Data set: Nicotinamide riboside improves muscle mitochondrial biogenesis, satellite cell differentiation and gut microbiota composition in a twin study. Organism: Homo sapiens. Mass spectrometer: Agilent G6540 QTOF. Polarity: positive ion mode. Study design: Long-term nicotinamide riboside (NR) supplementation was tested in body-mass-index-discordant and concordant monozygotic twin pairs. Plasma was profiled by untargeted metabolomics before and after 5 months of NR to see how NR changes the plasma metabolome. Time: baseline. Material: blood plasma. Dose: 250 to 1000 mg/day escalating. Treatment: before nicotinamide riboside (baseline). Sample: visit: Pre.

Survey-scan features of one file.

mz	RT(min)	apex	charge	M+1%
391.286	0.40	8.3e2	-	-
199.183	0.40	4.4e2	-	-
199.127	0.41	1.1e3	-	-
185.164	0.41	5.4e2	-	-
59.060	0.42	7.1e2	-	-
578.334	0.45	1.5e3	-	-
607.256	0.46	2.2e3	-	-
620.347	0.46	1.9e3	-	-
541.453	0.46	1.7e3	-	-
634.352	0.46	1.7e3	-	-
696.354	0.46	1.7e3	-	-
660.371	0.46	1.6e3	-	-
667.335	0.46	1.6e3	-	-
301.217	0.46	1.4e3	-	-
409.369	0.46	1.3e3	-	-
503.411	0.47	2.2e3	-	-
491.373	0.47	1.9e3	-	-
497.422	0.47	1.9e3	-	-
377.326	0.47	1.7e3	-	-
213.149	0.47	1.6e3	-	-
446.250	0.47	1.5e3	-	-
413.234	0.47	1.0e3	-	-
210.161	0.47	9.6e2	-	-
440.381	0.47	8.6e2	-	-
293.212	0.48	1.4e3	-	-
601.466	0.48	1.4e3	-	-
113.096	0.48	1.4e3	-	-
214.181	0.48	1.3e3	-	-
255.161	0.48	1.2e3	-	-
924.442	0.48	9.7e2	-	-
437.374	0.49	2.0e3	-	-
639.324	0.49	1.8e3	-	-
311.222	0.49	1.7e3	-	-
59.049	0.49	1.6e3	-	-
644.495	0.49	1.5e3	-	-
702.536	0.49	1.4e3	-	-
334.188	0.49	1.1e3	-	-
378.211	0.50	2.1e3	-	-
578.283	0.50	2.0e3	-	-
384.347	0.50	2.0e3	-	-
680.345	0.50	1.6e3	-	-
445.296	0.50	1.5e3	-	-
169.086	0.50	1.0e3	-	-
710.204	0.50	7.5e2	-	-
397.309	0.51	2.1e3	-	-
336.202	0.51	1.6e3	-	-
810.408	0.51	1.4e3	-	-
575.313	0.51	1.2e3	-	-
322.284	0.51	1.1e3	-	-
764.409	0.51	9.3e2	-	-
1112.552	0.51	6.0e2	-	-
530.283	0.52	2.0e3	-	-
364.341	0.52	1.7e3	-	-
708.345	0.52	1.6e3	-	-
766.386	0.52	1.6e3	1	49
754.385	0.52	1.5e3	-	-
105.954	0.52	1.5e3	-	-
638.333	0.52	1.5e3	-	-
940.472	0.52	1.4e3	-	-
494.261	0.52	1.3e3	-	-
838.409	0.52	1.2e3	1	66
1054.508	0.52	8.7e2	-	-
938.458	0.52	8.4e2	-	-
884.446	0.53	2.1e3	1	45
530.279	0.53	2.0e3	-	-
768.400	0.53	2.0e3	-	-
666.334	0.53	1.9e3	-	-
840.423	0.53	1.9e3	-	-
882.435	0.53	1.7e3	1	58
123.098	0.53	1.3e3	-	-
537.534	0.53	1.3e3	-	-
1070.536	0.53	1.3e3	-	-
710.360	0.53	1.3e3	-	-
285.126	0.53	1.1e3	-	-
896.447	0.53	1.1e3	1	80
968.469	0.53	1.1e3	1	66
1142.557	0.53	1.0e3	-	-
628.498	0.53	9.5e2	-	-
475.218	0.54	2.1e3	-	-
301.119	0.54	2.1e3	-	-
898.461	0.54	1.9e3	1	58
357.278	0.54	1.8e3	-	-
559.276	0.54	1.6e3	-	-
594.313	0.54	1.6e3	-	-
1012.498	0.54	1.5e3	1	61
428.336	0.54	1.4e3	-	-
148.112	0.54	1.4e3	-	-
1200.600	0.54	1.3e3	-	-
114.055	0.54	1.2e3	-	-
447.311	0.54	1.2e3	-	-
826.411	0.54	1.1e3	-	-
824.407	0.54	1.1e3	-	-
242.173	0.54	1.1e3	-	-
825.417	0.54	1.0e3	-	-
1186.586	0.54	1.0e3	-	-
1098.534	0.54	9.3e2	-	-
689.341	0.54	9.0e2	-	-
761.376	0.54	8.1e2	-	-
692.356	0.54	7.5e2	-	-
926.460	0.55	1.9e3	1	68
1028.525	0.55	1.8e3	1	64
276.196	0.55	1.7e3	-	-
168.102	0.55	1.6e3	-	-
1014.509	0.55	1.6e3	1	46
139.122	0.55	1.4e3	-	-
678.331	0.55	1.2e3	-	-
257.222	0.55	1.2e3	-	-
1026.511	0.55	1.2e3	-	-
854.432	0.55	1.1e3	-	-
477.233	0.55	1.1e3	-	-
1330.661	0.55	8.6e2	-	-
724.370	0.55	7.5e2	-	-
1156.576	0.55	7.5e2	-	-
237.232	0.55	6.8e2	-	-
1272.622	0.55	6.5e2	-	-
861.423	0.55	6.0e2	-	-
607.296	0.56	1.5e3	-	-
1144.569	0.56	1.5e3	-	-
1056.522	0.56	1.5e3	1	53
1158.585	0.56	1.4e3	1	52
1100.547	0.56	1.3e3	-	-
170.119	0.56	1.3e3	-	-
890.447	0.56	8.6e2	-	-
798.408	0.56	8.3e2	-	-
316.321	0.56	8.2e2	-	-
955.473	0.56	8.1e2	1	89
954.468	0.56	7.3e2	-	-
1274.634	0.56	6.5e2	-	-
948.473	0.56	6.3e2	1	91
601.470	0.56	5.9e2	-	-
1316.650	0.56	5.7e2	-	-
986.511	0.57	1.3e3	-	-
642.332	0.57	1.1e3	-	-
984.493	0.57	8.6e2	-	-
447.224	0.57	7.9e2	-	-
356.190	0.57	7.6e2	-	-
1084.526	0.57	6.4e2	-	-
156.112	0.57	4.9e2	-	-
478.199	0.58	2.1e3	-	-
59.060	0.58	1.4e3	-	-
1116.573	0.58	1.3e3	-	-
737.361	0.58	1.3e3	1	48
129.102	0.58	9.7e2	-	-
1288.647	0.58	9.5e2	-	-
862.431	0.58	5.0e2	-	-
777.541	0.59	2.0e3	-	-
255.209	0.59	1.4e3	-	-
451.425	0.59	1.3e3	-	-
181.133	0.59	1.2e3	-	-
155.118	0.59	1.1e3	-	-
237.127	0.59	1.0e3	-	-
1102.551	0.59	7.6e2	-	-
869.435	0.59	6.6e2	2	128
352.321	0.59	5.1e2	-	-
877.439	0.59	4.6e2	-	-
582.247	0.60	1.7e3	-	-
615.244	0.60	1.4e3	-	-
867.425	0.60	8.9e2	1	64
928.470	0.60	7.8e2	-	-
1418.714	0.60	7.1e2	-	-
998.489	0.60	7.1e2	-	-
1020.510	0.60	6.9e2	-	-
1058.528	0.60	6.6e2	-	-
604.456	0.60	6.6e2	-	-
1114.549	0.60	6.2e2	-	-
1244.620	0.60	6.0e2	-	-
157.134	0.60	5.8e2	-	-
385.349	0.60	5.7e2	-	-
900.450	0.60	5.4e2	-	-
933.465	0.60	4.9e2	-	-
331.129	0.61	1.4e3	-	-
226.177	0.61	1.2e3	-	-
581.239	0.61	9.7e2	-	-
203.064	0.61	9.4e2	-	-
182.191	0.61	8.7e2	-	-
999.501	0.61	7.9e2	2	74
259.054	0.61	7.7e2	-	-
195.185	0.61	7.4e2	-	-
172.098	0.61	7.2e2	-	-
934.471	0.61	6.2e2	2	92
1230.602	0.61	5.7e2	-	-
239.148	0.62	1.1e3	-	-
324.135	0.62	1.0e3	-	-
262.253	0.62	8.7e2	-	-
708.500	0.62	8.2e2	-	-
214.180	0.62	7.3e2	-	-
992.495	0.62	6.8e2	-	-
440.383	0.62	6.7e2	-	-
710.208	0.62	5.6e2	-	-
1030.509	0.62	5.5e2	-	-
240.148	0.62	5.4e2	-	-
157.171	0.62	5.3e2	-	-
282.280	0.63	1.3e3	-	-
647.235	0.63	1.3e3	1	41
154.087	0.63	1.2e3	-	-
391.284	0.63	1.1e3	-	-
182.154	0.63	9.6e2	-	-
168.122	0.63	9.1e2	-	-
369.348	0.63	8.0e2	-	-
906.454	0.63	7.5e2	-	-
122.055	0.63	7.4e2	-	-
672.531	0.63	7.2e2	-	-
213.195	0.63	7.2e2	-	-
971.488	0.63	7.1e2	-	-
913.469	0.63	6.9e2	-	-
365.344	0.63	4.7e2	-	-
941.468	0.63	4.4e2	-	-
902.697	0.64	2.0e3	-	-
266.223	0.64	1.0e3	-	-
168.103	0.64	8.8e2	-	-
422.348	0.64	6.0e2	-	-
141.102	0.64	5.2e2	-	-
408.330	0.64	4.8e2	-	-
1065.542	0.64	4.6e2	-	-
169.097	0.65	2.2e3	-	-
900.682	0.65	1.8e3	-	-
178.160	0.65	1.3e3	-	-
172.133	0.65	1.3e3	-	-
1129.559	0.65	6.5e2	-	-
1086.534	0.66	7.4e2	-	-
738.541	0.68	1.2e3	-	-
690.539	0.70	1.6e3	-	-
1498.103	0.70	8.7e2	-	-
817.623	0.70	6.6e2	-	-
1535.132	0.71	2.0e3	1	147
126.092	0.71	1.8e3	-	-
422.327	0.71	1.4e3	-	-
166.062	0.71	1.3e3	-	-
693.559	0.71	8.9e2	-	-
1482.092	0.72	2.0e3	1	101
1390.833	0.72	1.7e3	-	-
826.593	0.72	1.3e3	-	-
1480.086	0.72	1.2e3	-	-
89.060	0.72	1.1e3	-	-
196.169	0.72	7.3e2	-	-
842.632	0.72	5.6e2	-	-
137.109	0.73	1.5e3	-	-
1499.091	0.73	7.3e2	-	-
385.309	0.73	7.0e2	-	-
848.562	0.73	5.9e2	-	-
206.140	0.74	1.9e3	-	-
599.391	0.74	1.9e3	-	-
139.123	0.74	1.8e3	-	-
172.134	0.74	1.5e3	-	-
213.099	0.74	1.3e3	-	-
170.154	0.74	8.3e2	-	-
117.102	0.74	6.5e2	-	-
145.985	0.74	6.1e2	-	-
175.095	0.74	5.8e2	-	-
848.647	0.74	5.2e2	-	-
300.290	0.75	1.3e3	-	-
300.203	0.75	1.1e3	-	-
816.588	0.75	8.3e2	-	-
1501.111	0.75	8.1e2	-	-
316.322	0.75	6.5e2	-	-
818.512	0.75	4.0e2	-	-
824.561	0.76	1.2e3	1	58
820.526	0.76	1.1e3	1	55
192.139	0.77	2.1e3	-	-
288.290	0.77	1.8e3	-	-
797.531	0.77	1.7e3	-	-
749.539	0.77	1.3e3	-	-
430.333	0.77	1.1e3	-	-
150.128	0.77	1.1e3	-	-
823.635	0.77	6.8e2	-	-
844.524	0.77	6.7e2	1	56
372.275	0.77	6.2e2	-	-
823.543	0.77	5.6e2	-	-
770.513	0.77	4.9e2	-	-
139.050	0.78	1.4e3	-	-
272.259	0.78	1.4e3	-	-
441.792	0.78	1.3e3	-	-
226.177	0.78	9.7e2	-	-
166.159	0.78	8.3e2	-	-
333.299	0.78	7.4e2	-	-
532.439	0.79	1.9e3	1	37
515.413	0.79	1.7e3	-	-
109.076	0.79	1.6e3	-	-
923.012	0.79	1.1e3	-	-
332.265	0.79	9.7e2	-	-
378.324	0.79	7.9e2	-	-
195.185	0.79	6.6e2	-	-
354.245	0.79	4.6e2	-	-
802.537	0.79	4.5e2	-	-
166.123	0.79	4.2e2	-	-
277.198	0.79	3.8e2	-	-
266.223	0.80	1.0e3	-	-
234.222	0.80	6.5e2	-	-
168.066	0.80	6.0e2	-	-
122.055	0.80	5.6e2	-	-
825.561	0.80	5.2e2	-	-
454.376	0.80	4.9e2	-	-
337.318	0.80	4.6e2	-	-
680.515	0.80	3.8e2	-	-
311.314	0.81	1.3e3	-	-
110.060	0.81	1.1e3	-	-
470.388	0.81	7.9e2	-	-
634.256	0.81	6.3e2	-	-
538.539	0.81	5.1e2	-	-
708.497	0.81	4.9e2	-	-
672.526	0.81	4.7e2	-	-
490.353	0.82	1.2e3	-	-
584.473	0.82	1.2e3	-	-
425.367	0.82	9.1e2	-	-
203.064	0.82	8.4e2	-	-
285.298	0.82	6.5e2	-	-
58.065	0.82	4.7e2	-	-
86.060	0.83	1.9e3	-	-
227.174	0.83	1.3e3	-	-
128.070	0.83	1.1e3	-	-
466.359	0.83	8.5e2	-	-
125.090	0.83	4.6e2	-	-
384.275	0.84	8.8e2	-	-
230.174	0.84	7.1e2	-	-
396.355	0.84	5.3e2	-	-
144.101	0.84	5.1e2	-	-
178.159	0.84	4.7e2	-	-
512.415	0.85	2.1e3	-	-
380.337	0.85	2.0e3	1	35
444.367	0.85	1.4e3	-	-
453.397	0.85	9.6e2	-	-
242.221	0.85	7.4e2	-	-
195.148	0.85	6.8e2	-	-
200.164	0.85	5.8e2	-	-
182.154	0.85	4.8e2	-	-
385.276	0.85	3.9e2	-	-
223.118	0.86	2.2e3	-	-
138.092	0.86	2.0e3	-	-
226.159	0.86	1.3e3	-	-
716.531	0.86	1.0e3	-	-
717.548	0.86	5.4e2	-	-
1358.831	0.86	5.1e2	1	114
352.321	0.86	4.4e2	-	-
356.079	0.86	4.3e2	-	-
435.235	0.87	1.8e3	-	-
775.581	0.87	1.3e3	-	-
166.086	0.87	7.6e2	-	-
464.333	0.87	4.8e2	-	-
283.174	0.87	4.6e2	-	-
336.318	0.88	1.3e3	-	-
527.436	0.88	1.2e3	-	-
363.311	0.88	1.1e3	-	-
257.222	0.88	7.9e2	-	-
102.092	0.88	7.1e2	-	-
565.565	0.88	7.1e2	-	-
825.681	0.88	6.8e2	-	-
803.607	0.88	6.7e2	-	-
322.288	0.88	5.6e2	-	-
272.234	0.88	4.2e2	-	-
304.231	0.89	1.4e3	-	-
805.621	0.89	1.3e3	-	-
336.321	0.89	1.2e3	-	-
299.139	0.89	1.1e3	-	-
755.362	0.89	9.9e2	-	-
181.133	0.89	9.5e2	-	-
440.382	0.89	6.0e2	-	-
396.329	0.89	4.8e2	-	-
90.935	0.89	4.5e2	-	-
797.650	0.90	2.2e3	1	67
801.679	0.90	1.1e3	1	48
371.329	0.90	9.5e2	-	-
444.313	0.90	7.4e2	-	-
336.217	0.90	6.4e2	-	-
835.661	0.90	6.0e2	-	-
223.217	0.90	5.9e2	-	-
239.082	0.90	5.8e2	-	-
738.353	0.90	5.8e2	-	-
831.631	0.90	4.0e2	-	-
498.399	0.90	3.8e2	-	-
849.623	0.90	3.7e2	-	-
771.634	0.92	1.9e3	-	-
384.347	0.92	1.4e3	1	34
167.056	0.92	1.1e3	-	-
243.135	0.92	1.0e3	-	-
358.092	0.92	8.3e2	-	-
804.607	0.92	5.8e2	-	-
710.206	0.92	5.3e2	-	-
129.102	0.93	2.2e3	-	-
781.618	0.93	1.9e3	-	-
773.650	0.93	1.6e3	-	-
364.341	0.93	1.5e3	-	-
779.604	0.93	1.3e3	-	-
337.143	0.93	9.3e2	-	-
301.119	0.93	9.2e2	-	-
391.284	0.93	7.0e2	-	-
156.113	0.93	6.9e2	-	-
364.143	0.93	6.7e2	-	-
346.131	0.93	5.9e2	-	-
629.500	0.93	4.5e2	-	-
823.609	0.93	4.5e2	-	-
755.605	0.94	2.2e3	1	52
177.066	0.94	1.3e3	-	-
743.601	0.94	1.1e3	-	-
456.330	0.94	9.2e2	-	-
172.097	0.94	6.7e2	-	-
243.207	0.94	6.3e2	-	-
321.217	0.94	5.5e2	-	-
790.599	0.94	5.0e2	-	-
745.615	0.95	1.7e3	1	38
753.588	0.95	1.2e3	1	46
